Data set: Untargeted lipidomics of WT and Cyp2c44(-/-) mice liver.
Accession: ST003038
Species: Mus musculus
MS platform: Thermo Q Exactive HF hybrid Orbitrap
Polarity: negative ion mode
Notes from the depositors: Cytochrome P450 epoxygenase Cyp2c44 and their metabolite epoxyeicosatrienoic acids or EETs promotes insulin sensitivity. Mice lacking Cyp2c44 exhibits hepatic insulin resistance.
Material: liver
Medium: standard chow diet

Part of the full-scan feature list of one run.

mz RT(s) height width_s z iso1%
531.932 81 1.4e5 6 - -
403.049 81 1.4e5 7 - -
554.908 81 1.4e5 4 - -
266.933 81 1.0e5 7 - -
203.019 82 8.5e5 8 - -
267.074 82 7.1e5 9 - -
360.975 82 5.5e5 7 - -
295.081 82 4.4e5 12 - -
428.962 82 3.7e5 7 - -
219.014 82 3.7e5 8 - -
260.977 82 3.3e5 7 - -
474.969 82 3.3e5 8 - -
225.062 82 2.4e5 9 - -
287.002 82 2.3e5 8 - -
308.984 82 2.0e5 7 - -
282.959 82 1.6e5 7 - -
225.000 82 1.6e5 7 - -
268.029 82 1.4e5 8 - -
312.096 82 1.4e5 8 - -
350.946 82 1.2e5 4 - -
217.108 88 1.0e6 14 - -
337.070 88 7.9e5 8 - -
263.114 88 7.8e5 7 - -
247.083 88 7.4e5 10 - -
331.105 88 6.8e5 10 - -
291.109 88 6.0e5 10 - -
289.093 88 6.0e5 12 - -
373.115 88 5.1e5 9 - -
319.105 88 5.0e5 10 - -
321.120 88 4.6e5 7 - -
283.084 88 4.1e5 13 - -
363.131 88 3.4e5 7 - -
275.077 88 3.4e5 7 - -
447.152 88 3.1e5 4 - -
231.051 88 2.5e5 5 - -
287.151 89 1.2e6 11 - -
333.120 89 1.2e6 11 - -
371.136 89 1.2e6 10 - -
431.157 89 1.1e6 10 - -
459.188 89 1.1e6 14 1 24
305.125 89 1.1e6 11 - -
445.172 89 1.1e6 13 - -
255.088 89 1.1e6 13 - -
331.177 89 1.1e6 17 - -
285.099 89 1.1e6 11 - -
505.231 89 1.1e6 15 - -
401.146 89 1.0e6 11 - -
407.194 89 1.0e6 13 - -
349.152 89 1.0e6 10 - -
345.120 89 9.8e5 10 - -
357.120 89 9.5e5 10 - -
243.124 89 9.3e5 14 - -
343.177 89 9.3e5 21 - -
305.161 89 9.2e5 11 - -
301.094 89 8.9e5 10 - -
243.088 89 8.6e5 13 - -
387.130 89 8.5e5 10 - -
341.125 89 8.4e5 13 - -
501.198 89 8.4e5 13 - -
233.103 89 8.4e5 11 - -
293.080 89 8.3e5 10 - -
487.182 89 8.0e5 15 - -
393.179 89 8.0e5 10 - -
333.193 89 7.9e5 10 - -
427.161 89 7.9e5 13 - -
317.198 89 7.8e5 8 - -
275.150 89 7.8e5 10 - -
231.088 89 7.8e5 14 - -
241.072 89 7.8e5 9 - -
349.187 89 7.7e5 13 - -
271.083 89 7.6e5 9 - -
327.110 89 7.4e5 10 - -
225.077 89 7.3e5 10 - -
419.158 89 7.2e5 10 - -
212.980 89 6.9e5 286 - -
295.120 89 6.7e5 13 - -
443.156 89 6.7e5 15 - -
261.914 89 6.6e5 10 - -
371.097 89 6.4e5 14 - -
313.167 89 6.4e5 19 - -
213.077 89 6.4e5 13 - -
307.096 89 6.3e5 13 - -
259.155 89 6.1e5 13 - -
311.115 89 6.0e5 13 - -
291.065 89 6.0e5 9 - -
343.104 89 5.8e5 9 - -
413.146 89 5.5e5 14 - -
313.094 89 5.4e5 10 - -
385.113 89 5.4e5 13 - -
417.142 89 5.2e5 10 - -
259.082 89 5.2e5 12 - -
379.163 89 5.1e5 10 - -
461.168 89 5.1e5 10 - -
397.151 89 5.1e5 13 - -
351.086 89 5.0e5 13 - -
407.230 89 4.9e5 15 - -
321.156 89 4.8e5 10 - -
383.135 89 4.8e5 11 - -
473.166 89 4.7e5 14 - -
421.172 89 4.7e5 9 - -
277.130 89 4.6e5 11 - -
287.078 89 4.5e5 10 - -
237.077 89 4.5e5 9 - -
247.119 89 4.5e5 13 - -
399.130 89 4.5e5 13 - -
309.112 89 4.4e5 11 - -
421.245 89 4.4e5 19 - -
407.156 89 4.4e5 5 - -
229.072 89 4.4e5 13 - -
205.108 89 4.4e5 9 - -
463.184 89 4.3e5 11 - -
485.166 89 4.3e5 15 - -
379.117 89 4.1e5 12 - -
337.106 89 4.0e5 16 - -
495.246 89 3.9e5 18 - -
369.119 89 3.9e5 10 - -
267.088 89 3.8e5 6 - -
441.140 89 3.7e5 11 - -
321.192 89 3.7e5 11 - -
529.194 89 3.4e5 14 - -
329.902 89 3.4e5 5 - -
415.125 89 3.3e5 8 - -
203.093 89 3.2e5 8 - -
455.155 89 3.1e5 13 - -
471.241 89 3.1e5 4 - -
293.125 89 3.0e5 7 - -
299.078 89 2.9e5 6 - -
587.234 89 2.9e5 13 - -
307.060 89 2.8e5 6 - -
445.135 89 2.6e5 5 - -
307.141 89 2.5e5 7 - -
427.124 89 2.5e5 7 - -
437.123 89 2.5e5 6 - -
514.285 90 1.2e6 8 1 49
457.209 90 1.2e6 17 - -
223.098 90 1.1e6 17 - -
405.214 90 1.1e6 15 1 26
363.203 90 1.1e6 13 - -
503.215 90 1.1e6 11 - -
491.215 90 1.0e6 16 1 26
253.108 90 1.0e6 10 - -
269.103 90 1.0e6 13 - -
489.199 90 9.9e5 13 - -
297.099 90 9.6e5 10 - -
355.141 90 9.5e5 13 - -
485.203 90 9.5e5 11 - -
445.245 90 9.5e5 23 - -
475.255 90 9.2e5 22 1 29
341.161 90 9.0e5 16 - -
339.146 90 8.4e5 12 - -
465.235 90 8.3e5 13 - -
369.156 90 8.3e5 11 - -
389.219 90 7.9e5 18 - -
515.214 90 7.3e5 11 - -
507.246 90 7.1e5 19 - -
477.199 90 7.1e5 15 - -
351.122 90 6.8e5 12 - -
429.140 90 6.8e5 14 - -
441.177 90 6.8e5 11 - -
475.183 90 6.7e5 13 - -
463.256 90 6.6e5 18 - -
559.239 90 6.5e5 13 - -
321.075 90 6.3e5 10 - -
371.208 90 6.3e5 22 - -
383.172 90 6.0e5 18 - -
301.166 90 6.0e5 19 - -
231.124 90 5.8e5 13 - -
335.172 90 5.7e5 11 - -
533.225 90 5.6e5 13 - -
267.124 90 5.2e5 12 - -
531.210 90 5.1e5 14 - -
479.215 90 5.0e5 18 - -
371.189 90 4.9e5 6 - -
437.204 90 4.9e5 11 - -
379.198 90 4.8e5 11 - -
365.101 90 4.8e5 13 - -
447.261 90 4.5e5 24 - -
451.220 90 4.5e5 13 - -
543.208 90 4.5e5 12 - -
391.235 90 4.4e5 11 - -
519.210 90 4.3e5 11 - -
353.124 90 4.1e5 11 - -
483.186 90 4.1e5 11 - -
245.140 90 4.1e5 11 - -
261.134 90 4.1e5 13 - -
505.192 90 3.8e5 9 - -
521.225 90 3.7e5 15 - -
513.197 90 3.6e5 17 - -
521.296 90 3.4e5 19 - -
561.219 90 3.4e5 13 - -
465.198 90 3.2e5 6 - -
353.138 90 3.2e5 7 - -
323.091 90 3.2e5 15 - -
363.122 90 3.2e5 15 - -
423.187 90 3.2e5 4 - -
523.240 90 3.1e5 6 - -
425.145 90 2.9e5 15 - -
367.117 90 2.7e5 9 - -
449.240 91 1.1e6 12 - -
297.135 91 1.1e6 15 - -
